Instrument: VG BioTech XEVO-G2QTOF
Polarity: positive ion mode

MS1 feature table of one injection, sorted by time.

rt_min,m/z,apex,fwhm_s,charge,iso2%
2.22,409.044,1.4e2,2,-,-
2.23,179.032,2.5e2,2,-,-
2.23,110.020,1.8e2,3,-,-
2.23,147.042,2.9e2,2,-,-
2.23,186.953,2.0e2,5,-,-
2.24,167.069,3.3e2,5,-,-
2.24,385.094,3.2e2,4,-,-
2.24,138.053,2.2e2,3,-,-
2.24,135.042,1.3e2,3,-,-
2.27,164.046,1.6e2,6,-,-
2.27,311.119,1.2e2,4,-,-
2.28,121.066,5.2e2,5,-,-
2.28,149.060,5.0e2,4,-,-
2.28,325.089,3.7e2,3,-,-
2.28,138.091,2.7e2,4,-,-
2.28,149.053,1.8e2,3,-,-
2.28,111.021,1.6e2,5,-,-
2.29,130.965,5.1e2,4,-,-
2.29,128.952,2.2e2,7,-,-
2.29,186.956,2.2e2,7,-,-
2.29,127.037,1.6e2,8,-,-
2.29,337.138,1.4e2,4,-,-
2.30,361.139,5.7e2,4,-,-
2.30,307.085,2.3e2,7,-,-
2.30,485.214,1.6e2,3,-,-
2.30,96.960,1.5e2,7,-,-
2.30,543.239,1.5e2,3,-,-
2.30,518.147,1.4e2,3,-,-
2.31,158.068,3.9e2,4,-,-
2.31,143.038,1.8e2,4,-,-
2.31,169.982,1.6e2,3,-,-
2.31,222.150,1.2e2,5,-,-
2.32,153.128,1.8e2,8,-,-
2.33,127.075,5.1e2,3,-,-
2.33,111.019,3.4e2,11,-,-
2.33,171.102,2.2e2,2,-,-
2.33,135.571,1.4e2,3,-,-
2.33,112.017,1.3e2,3,-,-
2.33,202.951,4.3e2,9,-,-
2.33,181.082,2.4e2,3,-,-
2.33,376.138,1.8e2,5,-,-
2.33,148.063,1.6e2,3,-,-
2.33,109.066,1.4e2,3,-,-
2.34,141.958,3.0e2,7,-,-
2.34,709.195,2.7e2,3,1,-
2.34,136.111,1.9e2,3,-,-
2.34,181.070,1.8e2,5,-,-
2.34,422.217,1.6e2,1,-,-
2.34,365.187,1.5e2,2,-,-
2.34,365.203,1.3e2,3,-,-
2.34,158.081,3.7e2,4,-,-
2.34,137.059,3.5e2,4,-,-
2.34,308.091,3.0e2,8,-,-
2.34,183.063,2.1e2,4,-,-
2.34,142.085,1.8e2,2,-,-
2.34,102.013,1.5e2,19,-,-
2.35,171.992,3.1e2,4,-,-
2.35,416.105,2.6e2,3,-,-
2.35,181.086,2.4e2,4,-,-
2.35,358.087,2.0e2,4,-,-
2.35,691.186,1.4e2,4,-,-
2.35,515.111,2.0e2,2,-,-
2.36,394.175,2.3e2,2,-,-
2.36,337.100,1.4e2,2,-,-
2.36,130.968,3.7e2,4,-,-
2.36,418.168,1.7e2,2,-,-
2.36,154.992,1.7e2,2,-,-
2.36,113.963,1.4e2,3,-,-
2.36,210.114,2.5e2,2,-,-
2.36,227.100,2.1e2,2,-,-
2.36,143.038,1.7e2,2,-,-
2.37,251.139,2.9e2,4,-,-
2.37,355.149,2.9e2,2,-,-
2.37,182.989,1.4e2,1,-,-
2.37,709.217,1.5e2,2,-,-
2.37,384.130,1.5e2,1,-,-
2.38,415.104,3.6e2,1,-,-
2.38,517.123,2.2e2,2,-,-
2.38,359.090,1.9e2,3,-,-
2.38,384.110,2.1e2,2,-,-
2.38,307.087,1.9e2,1,-,-
2.38,130.006,1.9e2,1,-,-
2.38,359.102,1.7e2,2,-,-
2.38,206.121,1.3e2,1,-,-
2.38,279.132,1.9e2,4,-,-
2.38,219.132,1.7e2,2,-,-
2.38,320.175,1.5e2,1,-,-
2.38,113.063,1.4e2,4,-,-
2.39,331.085,1.8e2,1,-,-
2.39,384.118,3.7e2,2,-,-
2.39,518.129,2.9e2,1,-,-
2.39,195.067,2.7e2,1,-,-
2.39,130.008,2.4e2,2,-,-
2.39,158.116,2.2e2,3,-,-
2.39,113.059,1.8e2,7,-,-
2.39,320.166,3.4e2,1,-,-
2.39,110.020,3.1e2,2,-,-
2.39,419.123,2.4e2,4,-,-
2.39,158.002,5.0e2,15,-,-
2.39,128.950,3.8e2,19,-,-
